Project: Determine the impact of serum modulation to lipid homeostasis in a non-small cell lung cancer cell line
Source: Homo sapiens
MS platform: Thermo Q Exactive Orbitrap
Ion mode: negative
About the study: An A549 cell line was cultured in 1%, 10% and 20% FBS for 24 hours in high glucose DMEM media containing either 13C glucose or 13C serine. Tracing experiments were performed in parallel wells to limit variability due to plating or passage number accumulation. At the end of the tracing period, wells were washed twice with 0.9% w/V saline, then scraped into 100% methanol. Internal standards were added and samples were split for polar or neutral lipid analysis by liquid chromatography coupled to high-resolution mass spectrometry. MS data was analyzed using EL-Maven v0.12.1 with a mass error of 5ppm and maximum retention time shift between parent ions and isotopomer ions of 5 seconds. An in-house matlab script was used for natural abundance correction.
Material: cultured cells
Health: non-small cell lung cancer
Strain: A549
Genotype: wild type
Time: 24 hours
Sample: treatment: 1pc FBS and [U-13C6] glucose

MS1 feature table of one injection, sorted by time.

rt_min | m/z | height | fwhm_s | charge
19.41 | 859.681 | 1.5e5 | 11 | -
19.41 | 781.581 | 1.4e5 | 5 | -
19.41 | 829.607 | 1.3e5 | 7 | -
19.41 | 493.086 | 6.8e4 | 9 | -
19.42 | 771.651 | 2.0e5 | 7 | 1
19.42 | 880.538 | 1.8e5 | 8 | 1
19.42 | 807.557 | 1.5e5 | 6 | -
19.42 | 973.209 | 6.8e4 | 5 | -
19.43 | 779.576 | 2.4e5 | 6 | -
19.43 | 769.644 | 1.9e5 | 6 | 1
19.43 | 803.606 | 1.0e5 | 14 | -
19.43 | 890.574 | 8.7e4 | 9 | -
19.43 | 999.261 | 7.1e4 | 12 | -
19.44 | 782.575 | 1.0e5 | 6 | -
19.44 | 783.146 | 6.5e4 | 6 | -
19.45 | 771.629 | 9.9e4 | 6 | -
19.45 | 829.540 | 9.3e4 | 7 | -
19.45 | 782.537 | 7.3e4 | 6 | -
19.46 | 767.616 | 1.4e5 | 6 | -
19.46 | 820.554 | 1.3e5 | 8 | -
19.46 | 765.609 | 1.1e5 | 7 | -
19.46 | 770.626 | 6.4e4 | 4 | -
19.47 | 820.594 | 1.8e5 | 9 | 1
19.47 | 740.566 | 9.4e4 | 17 | -
19.48 | 717.559 | 2.5e5 | 7 | 1
19.48 | 763.603 | 7.5e4 | 5 | -
19.50 | 884.647 | 8.2e4 | 25 | -
19.50 | 1185.238 | 5.6e4 | 6 | -
19.51 | 713.159 | 5.0e4 | 5 | -
19.52 | 994.261 | 7.3e4 | 5 | -
19.52 | 889.664 | 7.0e4 | 9 | -
19.52 | 1077.728 | 6.2e4 | 34 | -
19.52 | 778.603 | 5.7e4 | 5 | -
19.55 | 764.567 | 1.2e5 | 7 | -
19.55 | 663.161 | 4.9e4 | 9 | -
19.57 | 887.658 | 6.9e4 | 13 | -
19.61 | 831.667 | 1.5e5 | 10 | 1
19.61 | 695.552 | 8.7e4 | 13 | -
19.61 | 758.576 | 5.9e4 | 2 | -
19.61 | 990.201 | 5.8e4 | 21 | -
19.62 | 912.665 | 5.0e4 | 7 | -
19.62 | 592.101 | 4.8e4 | 16 | -
19.63 | 804.619 | 1.1e5 | 19 | 1
19.63 | 944.170 | 7.8e4 | 28 | -
19.64 | 655.138 | 6.3e4 | 20 | -
19.64 | 863.167 | 4.8e4 | 14 | -
19.64 | 387.115 | 4.5e4 | 7 | -
19.65 | 781.593 | 2.2e5 | 7 | 1
19.65 | 887.148 | 6.2e4 | 31 | -
19.65 | 1002.240 | 5.8e4 | 9 | -
19.65 | 1015.176 | 5.3e4 | 19 | -
19.65 | 1113.206 | 5.0e4 | 12 | -
19.65 | 923.211 | 4.7e4 | 5 | -
19.65 | 927.180 | 4.6e4 | 16 | -
19.66 | 807.629 | 8.0e4 | 15 | -
19.66 | 501.068 | 5.9e4 | 21 | -
19.66 | 816.141 | 5.6e4 | 19 | -
19.66 | 921.164 | 5.1e4 | 18 | -
19.66 | 568.120 | 4.8e4 | 10 | -
19.67 | 821.558 | 5.5e4 | 5 | -
19.67 | 1066.253 | 4.8e4 | 13 | -
19.67 | 537.526 | 4.4e4 | 10 | -
19.68 | 481.427 | 1.2e5 | 8 | -
19.68 | 767.617 | 9.4e4 | 6 | 1
19.68 | 771.630 | 7.7e4 | 4 | -
19.68 | 806.655 | 7.0e4 | 15 | -
19.68 | 723.540 | 5.2e4 | 2 | -
19.69 | 765.610 | 7.0e4 | 7 | 1
19.69 | 493.500 | 6.4e4 | 7 | -
19.69 | 799.153 | 6.1e4 | 19 | -
19.69 | 1009.185 | 4.7e4 | 7 | -
19.70 | 626.551 | 2.2e5 | 7 | 1
19.70 | 820.555 | 9.6e4 | 8 | -
19.70 | 911.656 | 5.7e4 | 6 | -
19.70 | 758.145 | 5.7e4 | 17 | -
19.71 | 705.681 | 1.1e5 | 7 | 1
19.71 | 823.134 | 6.3e4 | 22 | -
19.71 | 950.166 | 4.6e4 | 6 | -
19.71 | 910.663 | 4.5e4 | 8 | -
19.72 | 1072.198 | 9.9e4 | 27 | -
19.72 | 482.467 | 4.8e4 | 7 | -
19.72 | 985.178 | 4.6e4 | 16 | -
19.73 | 565.099 | 6.9e4 | 21 | -
19.73 | 1054.214 | 5.3e4 | 15 | -
19.73 | 926.186 | 5.3e4 | 13 | -
19.74 | 802.583 | 1.2e5 | 7 | 1
19.74 | 886.174 | 6.1e4 | 33 | -
19.74 | 862.682 | 4.4e4 | 3 | -
19.75 | 439.416 | 1.7e5 | 73 | -
19.75 | 631.093 | 6.3e4 | 22 | -
19.75 | 656.114 | 6.2e4 | 27 | -
19.75 | 641.131 | 5.9e4 | 17 | -
19.75 | 694.113 | 4.9e4 | 16 | -
19.76 | 675.671 | 1.9e5 | 8 | 1
19.76 | 822.159 | 5.5e4 | 11 | -
19.76 | 734.144 | 4.7e4 | 10 | -
19.76 | 551.165 | 4.4e4 | 8 | -
19.77 | 499.089 | 5.9e4 | 16 | -
19.78 | 1008.183 | 8.1e4 | 31 | -
19.78 | 798.159 | 5.9e4 | 16 | -
19.78 | 951.163 | 5.8e4 | 22 | -
19.78 | 857.152 | 4.9e4 | 14 | -
19.79 | 796.593 | 2.3e5 | 6 | 1
19.79 | 846.631 | 8.5e4 | 16 | -
19.79 | 1136.210 | 8.0e4 | 32 | -
19.79 | 735.139 | 7.1e4 | 15 | -
19.79 | 1079.190 | 5.7e4 | 10 | -
19.79 | 862.173 | 5.0e4 | 18 | -
19.79 | 849.642 | 4.8e4 | 6 | -
19.80 | 758.577 | 1.5e5 | 7 | 1
19.80 | 757.592 | 8.9e4 | 15 | -
19.80 | 880.155 | 7.0e4 | 23 | -
19.80 | 759.598 | 5.8e4 | 13 | -
19.80 | 791.189 | 5.1e4 | 18 | -
19.80 | 661.146 | 4.8e4 | 4 | -
19.81 | 754.582 | 2.2e5 | 18 | -
19.81 | 717.600 | 6.6e4 | 6 | -
19.81 | 1045.219 | 6.3e4 | 19 | -
19.81 | 715.593 | 5.4e4 | 5 | -
19.81 | 822.140 | 5.1e4 | 19 | -
19.81 | 1182.240 | 4.5e4 | 12 | -
19.82 | 716.596 | 5.7e4 | 4 | -
19.82 | 714.590 | 5.3e4 | 4 | -
19.82 | 810.602 | 4.4e4 | 5 | -
19.82 | 1073.200 | 4.4e4 | 11 | -
19.83 | 817.652 | 1.0e5 | 11 | -
19.83 | 702.549 | 1.0e5 | 7 | -
19.83 | 755.657 | 7.6e4 | 7 | -
19.83 | 766.581 | 7.6e4 | 7 | -
19.83 | 813.612 | 6.8e4 | 7 | -
19.83 | 791.562 | 6.3e4 | 7 | -
19.83 | 719.606 | 5.9e4 | 4 | -
19.83 | 529.053 | 5.7e4 | 29 | -
19.83 | 705.559 | 5.5e4 | 4 | -
19.83 | 1049.191 | 4.8e4 | 14 | -
19.84 | 786.525 | 2.2e5 | 7 | 1
19.84 | 757.663 | 7.4e4 | 6 | -
19.84 | 751.642 | 6.6e4 | 5 | -
19.84 | 759.670 | 6.1e4 | 5 | -
19.84 | 854.514 | 6.1e4 | 5 | -
19.84 | 753.649 | 5.8e4 | 5 | -
19.84 | 832.671 | 5.5e4 | 12 | -
19.84 | 869.685 | 4.8e4 | 8 | -
19.85 | 799.564 | 2.2e5 | 7 | 1
19.85 | 738.600 | 2.0e5 | 12 | -
19.85 | 864.543 | 1.1e5 | 7 | 1
19.85 | 813.545 | 8.8e4 | 7 | -
19.85 | 809.597 | 6.2e4 | 5 | -
19.85 | 811.604 | 6.1e4 | 6 | -
19.85 | 860.647 | 6.1e4 | 3 | -
19.85 | 867.553 | 4.7e4 | 4 | -
19.86 | 870.676 | 2.6e5 | 7 | 1
19.86 | 808.595 | 7.4e4 | 7 | -
19.86 | 880.710 | 6.9e4 | 7 | -
19.86 | 789.537 | 6.8e4 | 5 | -
19.86 | 866.667 | 4.9e4 | 4 | -
19.87 | 804.599 | 9.7e4 | 7 | -
19.87 | 507.515 | 7.5e4 | 13 | -
19.87 | 515.469 | 6.5e4 | 29 | -
19.87 | 340.204 | 4.5e4 | 8 | -
19.88 | 805.586 | 5.4e4 | 13 | -
19.88 | 551.164 | 4.4e4 | 3 | -
19.89 | 806.590 | 1.2e5 | 15 | -
19.89 | 884.608 | 1.2e5 | 15 | 1
19.89 | 682.572 | 7.8e4 | 5 | -
19.89 | 842.634 | 7.5e4 | 18 | -
19.89 | 949.227 | 5.4e4 | 28 | -
19.90 | 820.633 | 1.2e5 | 10 | -
19.90 | 672.543 | 9.3e4 | 5 | -
19.90 | 723.583 | 6.3e4 | 12 | -
19.90 | 859.198 | 5.5e4 | 17 | -
19.90 | 713.159 | 5.4e4 | 20 | -
19.90 | 1185.295 | 5.0e4 | 7 | -
19.90 | 497.459 | 4.8e4 | 17 | -
19.90 | 489.131 | 4.3e4 | 4 | -
19.91 | 239.087 | 5.3e4 | 29 | -
19.91 | 1063.274 | 5.3e4 | 3 | -
19.91 | 248.961 | 5.3e4 | 5 | -
19.91 | 828.660 | 4.6e4 | 6 | -
19.91 | 599.147 | 4.5e4 | 5 | -
19.92 | 453.432 | 2.2e5 | 65 | 1
19.92 | 864.727 | 5.2e4 | 3 | -
19.92 | 393.172 | 5.0e4 | 27 | -
19.93 | 737.597 | 2.3e5 | 16 | -
19.93 | 295.050 | 9.4e4 | 27 | -
19.93 | 783.146 | 6.9e4 | 9 | -
19.93 | 1121.282 | 6.4e4 | 18 | -
19.93 | 783.606 | 6.0e4 | 11 | -
19.93 | 479.071 | 5.8e4 | 27 | -
19.93 | 507.122 | 4.7e4 | 6 | -
19.93 | 923.211 | 4.4e4 | 11 | -
19.93 | 1005.195 | 4.4e4 | 3 | -
19.93 | 533.117 | 4.3e4 | 5 | -
19.94 | 852.687 | 1.7e5 | 6 | 1
19.94 | 834.631 | 1.4e5 | 5 | -
19.94 | 912.647 | 7.5e4 | 4 | -
19.94 | 840.650 | 6.6e4 | 3 | -
19.94 | 892.653 | 6.2e4 | 9 | -
19.94 | 231.932 | 4.5e4 | 8 | -
19.95 | 622.117 | 4.9e4 | 7 | -
